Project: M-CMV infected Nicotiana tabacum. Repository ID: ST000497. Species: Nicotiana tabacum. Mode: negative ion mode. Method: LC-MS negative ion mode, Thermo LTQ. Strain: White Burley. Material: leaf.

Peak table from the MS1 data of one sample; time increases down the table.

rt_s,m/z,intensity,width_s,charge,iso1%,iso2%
40,723.7,2.5e3,3,-,-,-
40,873.6,2.4e3,2,-,-,-
40,853.0,2.4e3,3,-,-,-
40,798.8,2.4e3,4,-,-,-
40,747.8,2.4e3,4,-,-,-
40,812.5,2.3e3,3,-,-,-
40,734.8,2.1e3,5,-,-,-
40,867.5,1.8e3,4,-,-,-
40,720.7,1.8e3,5,-,-,-
40,674.6,1.8e3,2,-,-,-
40,152.2,1.7e3,6,-,-,-
40,719.7,1.6e3,3,-,-,-
40,486.8,4.6e3,3,-,-,-
40,423.8,3.7e3,2,-,-,-
40,203.0,3.7e3,9,-,-,-
40,548.9,3.4e3,6,-,-,-
40,384.8,3.3e3,5,-,-,-
40,762.5,3.1e3,4,-,-,-
40,511.0,3.1e3,5,-,-,-
40,783.2,3.1e3,4,-,-,-
40,218.1,2.9e3,7,-,-,-
40,758.1,2.9e3,3,-,-,-
40,750.7,2.7e3,4,-,-,-
40,996.3,2.6e3,2,-,-,-
40,446.0,2.6e3,3,-,-,-
40,648.9,2.5e3,7,-,-,-
40,424.9,2.5e3,6,-,-,-
40,907.8,2.5e3,3,-,-,-
40,405.6,2.4e3,3,-,-,-
40,925.6,2.4e3,4,-,-,-
40,933.6,2.3e3,3,-,-,-
40,862.9,2.2e3,4,-,-,-
40,781.9,2.2e3,5,-,-,-
40,952.7,2.2e3,3,1,85,-
40,737.0,2.1e3,3,-,-,-
40,627.8,2.1e3,6,-,-,-
40,427.9,2.0e3,4,-,-,-
40,930.9,1.9e3,4,-,-,-
40,711.7,1.9e3,4,-,-,-
40,834.7,1.9e3,3,-,-,-
40,928.6,1.7e3,4,-,-,-
40,828.9,1.7e3,3,-,-,-
41,385.9,4.6e3,4,-,-,-
41,447.0,4.3e3,2,-,-,-
41,323.9,3.9e3,6,-,-,-
41,754.3,2.8e3,2,-,-,-
41,535.0,2.6e3,6,-,-,-
41,369.1,2.6e3,5,-,-,-
41,471.0,2.6e3,4,-,-,-
41,744.4,2.5e3,3,-,-,-
41,736.6,2.4e3,6,-,-,-
41,634.1,2.1e3,4,-,-,-
41,863.6,2.1e3,3,-,-,-
41,329.0,2.1e3,3,-,-,-
41,456.0,1.9e3,2,-,-,-
41,999.5,1.9e3,3,-,-,-
41,694.8,1.5e3,4,-,-,-
41,444.0,1.5e3,5,-,-,-
41,472.0,1.3e3,4,-,-,-
41,435.0,4.3e3,2,-,-,-
41,379.0,4.3e3,5,-,-,-
41,116.2,4.2e3,3,-,-,-
41,189.1,3.8e3,5,-,-,-
41,174.2,3.7e3,3,-,-,-
41,395.1,3.6e3,2,-,-,-
41,83.0,3.6e3,2,-,-,-
41,434.2,3.3e3,2,-,-,-
41,396.1,3.3e3,3,-,-,-
41,651.0,3.2e3,7,-,-,-
41,610.9,3.0e3,6,-,-,-
41,760.7,3.0e3,6,-,-,-
41,576.0,3.0e3,6,-,-,-
41,205.1,2.7e3,4,-,-,-
41,566.2,2.7e3,3,-,-,-
41,820.9,2.7e3,3,-,-,-
41,408.1,2.7e3,3,-,-,-
41,697.0,2.6e3,3,-,-,-
41,673.8,2.6e3,5,-,-,-
41,629.9,2.3e3,3,-,-,-
41,553.0,2.2e3,6,-,-,-
41,527.9,2.2e3,7,-,-,-
41,568.1,2.2e3,2,-,-,-
41,581.0,2.2e3,3,-,-,-
41,696.0,2.1e3,5,-,-,-
41,657.0,2.1e3,3,-,-,-
41,567.1,2.1e3,4,-,-,-
41,394.1,2.0e3,5,-,-,-
41,645.1,2.0e3,3,-,-,-
41,316.9,1.9e3,10,-,-,-
41,85.1,1.4e3,6,-,-,-
41,598.0,4.5e3,3,-,-,-
41,144.2,4.5e3,2,-,-,-
41,397.1,3.8e3,2,-,-,-
41,359.0,3.7e3,3,-,-,-
41,441.9,3.1e3,7,-,-,-
41,344.3,2.9e3,3,-,-,-
41,107.2,2.7e3,4,-,-,-
41,426.9,2.5e3,4,-,-,-
41,629.0,2.5e3,3,-,-,-
41,388.9,2.3e3,4,-,-,-
41,326.0,2.3e3,4,-,-,-
41,318.0,2.2e3,7,-,-,-
41,229.1,2.1e3,5,-,-,-
41,432.0,2.0e3,2,-,-,-
41,513.0,1.8e3,3,-,-,-
41,643.2,1.7e3,3,-,-,-
41,390.0,1.6e3,4,-,-,-
41,641.1,1.5e3,4,-,-,-
41,684.6,1.5e3,3,-,-,-
41,569.1,1.4e3,2,-,-,-
41,451.0,1.3e3,4,-,-,-
41,619.1,1.1e3,3,-,-,-
42,111.1,3.5e3,15,-,-,-
42,227.1,2.4e3,3,-,-,-
42,498.1,2.1e3,4,-,-,-
42,278.0,1.9e3,7,-,-,-
42,529.0,1.5e3,4,-,-,-
42,172.1,1.4e3,6,-,-,-
42,228.1,4.2e3,2,-,-,-
42,207.0,3.8e3,3,-,-,-
42,303.9,3.7e3,3,-,-,-
42,314.9,3.1e3,3,-,-,-
42,321.0,2.7e3,7,-,-,-
42,343.1,2.3e3,4,-,-,-
42,485.1,1.9e3,5,-,-,-
42,593.0,1.8e3,5,-,-,-
42,214.3,1.4e3,4,-,-,-
42,604.2,1.4e3,2,-,-,-
42,352.0,1.3e3,7,-,-,-
42,435.9,1.2e3,4,-,-,-
42,592.1,1.1e3,5,-,-,-
42,196.1,1.1e3,5,-,-,-
43,128.1,4.2e3,2,-,-,-
43,197.0,2.4e3,7,-,-,-
43,323.0,2.3e3,8,-,-,-
43,273.0,2.2e3,8,-,-,-
43,253.0,1.9e3,3,-,-,-
43,501.8,1.7e3,2,-,-,-
43,482.0,1.6e3,5,-,-,-
43,528.8,1.5e3,6,-,-,-
43,534.0,1.5e3,6,-,-,-
43,706.7,1.5e3,2,-,-,-
43,519.8,1.2e3,2,-,-,-
43,605.9,1.1e3,5,-,-,-
43,177.0,3.3e3,15,-,-,-
43,294.9,3.0e3,5,-,-,-
43,421.9,2.9e3,2,-,-,-
43,154.1,2.5e3,3,-,-,-
43,393.1,2.1e3,6,-,-,-
43,244.2,2.0e3,5,-,-,-
43,477.0,1.9e3,5,-,-,-
43,345.0,1.9e3,3,-,-,-
43,381.0,1.6e3,8,-,-,-
43,420.0,1.5e3,3,-,-,-
43,605.2,1.4e3,3,-,-,-
43,80.3,1.3e3,8,-,-,-
43,666.2,1.1e3,4,-,-,-
43,326.9,1.1e3,5,-,-,-
43,642.0,7.9e2,3,-,-,-
44,356.2,3.1e3,4,-,-,-
44,241.0,2.8e3,6,-,-,-
44,297.0,2.8e3,7,-,-,-
44,292.9,2.1e3,5,-,-,-
44,540.9,2.0e3,2,-,-,-
44,516.8,1.7e3,2,-,-,-
44,475.0,1.6e3,4,-,-,-
44,514.8,1.5e3,3,-,-,-
44,500.8,1.4e3,3,-,-,-
44,461.9,1.3e3,3,-,-,-
44,407.1,1.2e3,3,-,-,-
44,607.2,8.8e2,2,-,-,-
44,429.9,8.5e2,7,-,-,-
44,702.0,8.2e2,4,-,-,-
44,647.8,6.8e2,4,-,-,-
44,398.7,4.4e3,4,-,-,-
44,356.9,2.5e3,8,-,-,-
44,176.0,1.9e3,8,-,-,-
44,313.0,1.4e3,6,-,-,-
44,313.9,1.0e3,5,-,-,-
44,522.0,9.7e2,3,-,-,-
44,603.2,8.2e2,3,-,-,-
45,274.1,1.8e3,3,-,-,-
45,290.2,1.7e3,4,-,-,-
45,552.3,1.6e3,4,-,-,-
45,499.0,1.5e3,5,-,-,-
45,428.8,1.5e3,5,-,-,-
45,553.9,1.4e3,5,-,-,-
45,630.4,1.3e3,4,-,-,-
45,636.8,1.1e3,4,-,-,-
45,460.0,1.0e3,4,-,-,-
45,674.2,6.3e2,2,-,-,-
45,461.0,3.4e3,3,-,-,-
45,492.9,3.3e3,3,1,38,-
45,473.1,2.1e3,3,1,44,-
45,478.0,2.1e3,7,-,-,-
45,538.2,1.8e3,4,-,-,-
45,491.0,1.8e3,6,-,-,-
45,338.2,1.6e3,6,-,-,-
45,500.1,1.5e3,4,-,-,-
45,574.6,1.2e3,4,-,-,-
45,515.9,1.2e3,4,-,-,-
45,257.7,1.1e3,5,-,-,-
45,582.8,1.0e3,3,-,-,-
45,495.9,9.9e2,3,-,-,-
45,564.2,9.6e2,3,-,-,-
45,506.9,9.3e2,3,-,-,-
45,465.9,8.8e2,6,-,-,-
45,685.2,5.8e2,6,-,-,-
45,570.6,5.2e2,3,-,-,-
46,291.1,4.1e3,3,-,-,-
46,391.1,2.9e3,3,-,-,-
46,334.9,2.7e3,2,-,-,-
46,298.1,2.6e3,6,-,-,-
46,353.0,2.1e3,6,-,-,-
46,240.0,1.9e3,4,-,-,-
46,296.0,1.8e3,3,-,-,-
46,610.5,1.0e3,2,-,-,-
46,459.0,9.9e2,4,-,-,-
46,159.1,4.4e3,7,-,-,-
46,316.1,2.9e3,3,-,-,-
46,202.0,1.8e3,8,-,-,-
46,531.1,9.5e2,4,-,-,-
46,359.8,9.4e2,4,-,-,-
46,474.7,9.3e2,2,-,-,-
46,613.6,5.1e2,4,-,-,-
46,664.7,4.8e2,4,-,-,-
47,190.3,1.1e3,10,-,-,-
47,498.6,9.2e2,2,-,-,-
47,430.4,8.3e2,4,-,-,-
47,90.3,3.3e3,18,-,-,-
47,282.2,1.1e3,7,-,-,-
48,86.2,2.3e3,4,-,-,-
48,281.6,7.6e2,3,-,-,-
48,204.1,3.5e3,3,-,-,-
48,206.1,7.1e2,6,-,-,-
49,514.6,6.3e2,2,-,-,-
49,397.9,5.9e2,4,-,-,-
49,328.1,5.3e2,5,-,-,-
49,527.9,5.1e2,3,-,-,-
49,365.1,2.3e3,4,-,-,-
49,503.1,1.6e3,2,1,36,-
49,496.1,9.3e2,2,-,-,-
49,541.9,8.2e2,2,-,-,-
49,526.4,6.8e2,4,-,-,-
49,525.3,6.5e2,4,-,-,-
49,578.7,6.4e2,1,-,-,-
49,616.4,6.4e2,1,-,-,-
49,475.1,6.3e2,4,-,-,-
49,408.4,6.1e2,3,-,-,-
49,502.1,5.9e2,4,-,-,-
49,490.1,5.5e2,2,-,-,-
50,418.9,4.0e3,2,1,42,-
50,440.8,3.6e3,3,1,34,-
50,721.2,3.6e3,2,1,38,-
50,113.1,3.3e3,4,-,-,-
50,422.1,2.3e3,2,-,-,-
50,743.3,2.0e3,1,-,-,-
50,377.2,1.9e3,2,-,-,-
50,440.1,1.9e3,2,-,-,-
50,517.1,1.2e3,3,-,-,-
50,462.9,1.2e3,2,-,-,-
50,759.1,1.1e3,2,-,-,-
50,512.5,1.1e3,2,-,-,-
50,510.6,8.5e2,2,-,-,-
50,592.9,8.2e2,2,-,-,-
50,499.2,7.6e2,4,-,-,-
50,566.2,7.1e2,5,-,-,-
50,565.1,7.1e2,3,-,-,-
50,745.3,6.2e2,2,-,-,-
50,588.0,6.0e2,2,1,58,-
50,551.1,6.0e2,2,-,-,-
50,527.4,5.3e2,2,-,-,-
50,585.0,5.2e2,3,-,-,-
50,478.9,2.6e3,3,-,-,-
50,496.8,1.0e3,4,-,-,-
52,251.9,6.2e2,8,-,-,-
52,319.5,4.9e2,4,-,-,-
52,665.2,1.4e3,2,-,-,-
52,348.9,5.6e2,6,-,-,-
53,311.0,2.8e3,3,1,29,-
53,333.0,7.0e2,7,-,-,-
53,309.1,1.9e3,3,-,-,-
53,288.1,7.1e2,4,-,-,-
54,303.9,1.9e3,3,-,-,-
54,276.3,6.7e2,2,-,-,-
54,264.9,2.7e3,3,-,-,-
55,266.0,9.3e2,2,-,-,-
55,264.2,7.7e2,5,-,-,-
55,237.9,6.2e2,14,-,-,-
55,362.8,5.1e2,3,-,-,-
56,218.5,1.2e3,3,-,-,-
56,503.1,1.1e3,3,1,39,-
56,307.1,1.0e3,3,-,-,-
57,234.1,6.9e2,3,-,-,-
57,350.2,6.4e2,3,-,-,-
57,310.4,8.0e2,8,-,-,-
57,297.2,6.3e2,5,-,-,-
58,266.4,5.1e2,6,-,-,-
58,536.2,5.0e2,4,1,26,-
58,296.4,6.1e2,7,-,-,-
58,316.5,5.4e2,4,-,-,-
59,242.1,1.6e3,3,-,-,-
60,322.9,6.3e2,3,-,-,-
61,327.1,1.8e3,2,1,21,-
61,395.2,1.5e3,3,-,-,-
61,243.1,2.0e3,2,-,-,-
61,503.2,9.0e2,2,-,-,-
62,305.0,1.4e3,2,1,28,-
62,319.9,5.8e2,3,-,-,-
62,393.2,1.7e3,4,1,21,-
62,342.2,7.2e2,2,-,-,-
62,392.3,5.5e2,4,-,-,-
63,694.5,4.9e2,5,-,-,-
64,204.2,5.9e2,6,-,-,-
64,285.0,5.4e2,3,-,-,-
64,461.1,5.1e2,2,-,-,-
64,302.9,4.3e3,2,1,13,-
64,196.9,3.7e3,2,1,19,-
64,359.1,3.7e3,2,1,26,14
64,249.1,3.2e3,3,-,-,-
64,402.4,2.9e3,2,-,-,-
64,235.0,2.5e3,2,-,-,-
64,338.2,2.4e3,2,1,24,22
64,417.1,2.0e3,2,-,-,-
64,477.2,2.0e3,2,1,31,-
64,401.2,1.7e3,2,-,-,-
64,493.3,1.7e3,2,1,27,-
64,567.2,1.4e3,2,-,-,-
64,358.1,1.0e3,2,-,-,-
64,331.0,9.0e2,2,-,-,-
64,459.1,8.8e2,2,1,40,-
64,479.3,7.7e2,2,1,28,28
64,326.5,7.7e2,3,-,-,-
64,371.0,6.9e2,3,-,-,-
64,877.3,5.9e2,2,-,-,-
64,325.2,5.8e2,4,-,-,-
64,535.2,5.8e2,2,-,-,-
64,368.5,5.7e2,5,-,-,-
65,268.2,4.1e3,2,-,-,-
65,405.2,3.7e3,3,-,-,-
65,404.2,2.3e3,2,-,-,-
65,308.0,2.2e3,2,-,-,-
65,202.1,2.1e3,2,-,-,-
65,311.9,1.1e3,4,-,-,-
65,206.0,9.6e2,3,-,-,-
65,291.0,8.3e2,3,-,-,-
65,397.2,6.4e2,3,-,-,-
65,536.2,5.6e2,3,-,-,-
65,701.3,5.2e2,2,1,31,-
65,245.0,1.6e3,2,1,28,-
65,363.2,4.8e2,8,-,-,-
66,436.2,9.8e2,4,-,-,-
66,418.2,8.8e2,4,-,-,-
66,228.1,8.6e2,4,-,-,-
66,437.1,2.8e3,2,1,20,-
66,373.1,2.1e3,2,1,20,-
66,419.1,2.0e3,3,1,15,11
66,439.1,9.2e2,3,1,31,-
66,433.1,6.6e2,2,-,-,-
67,246.9,2.4e3,3,-,-,-
67,297.1,1.4e3,3,-,-,-
68,259.1,1.0e3,6,-,-,-
68,503.2,1.3e3,2,1,30,14
69,257.2,9.5e2,4,-,-,-
69,393.1,6.0e2,2,-,-,-
70,404.2,3.7e3,2,-,-,-
70,267.1,2.0e3,2,-,-,-
70,313.0,1.8e3,2,-,-,-
70,470.2,7.7e2,6,1,45,-
70,156.2,6.9e2,15,-,-,-
70,346.2,6.5e2,2,-,-,-
70,172.1,2.2e3,2,-,-,-
70,437.1,2.1e3,2,-,-,-
70,358.1,2.1e3,2,1,35,23
70,188.1,2.0e3,5,-,-,-
70,465.7,1.8e3,4,-,-,-
70,162.1,1.8e3,3,-,-,-
70,445.3,1.7e3,2,-,-,-
70,317.7,1.5e3,3,-,-,-
70,303.2,1.0e3,2,-,-,-
70,295.0,1.0e3,3,-,-,-
70,216.2,9.5e2,3,-,-,-
70,467.1,9.5e2,1,1,42,-
70,279.9,8.2e2,4,-,-,-
70,391.1,7.2e2,2,-,-,-
70,444.3,5.7e2,3,-,-,-
70,296.1,5.5e2,6,-,-,-
70,84.1,4.7e2,2,-,-,-
71,281.0,4.0e3,1,-,-,-
71,514.0,1.5e3,2,-,-,-
71,372.1,1.3e3,1,-,-,-
71,413.3,5.5e2,2,-,-,-
71,350.3,4.9e2,2,-,-,-
73,225.9,2.5e3,3,-,-,-
73,278.3,6.3e2,4,-,-,-
75,437.1,2.1e3,3,1,21,-
75,419.1,1.4e3,4,-,-,-
75,236.2,1.3e3,6,-,-,-
75,380.2,9.9e2,3,1,31,13
75,433.1,8.1e2,3,1,27,-
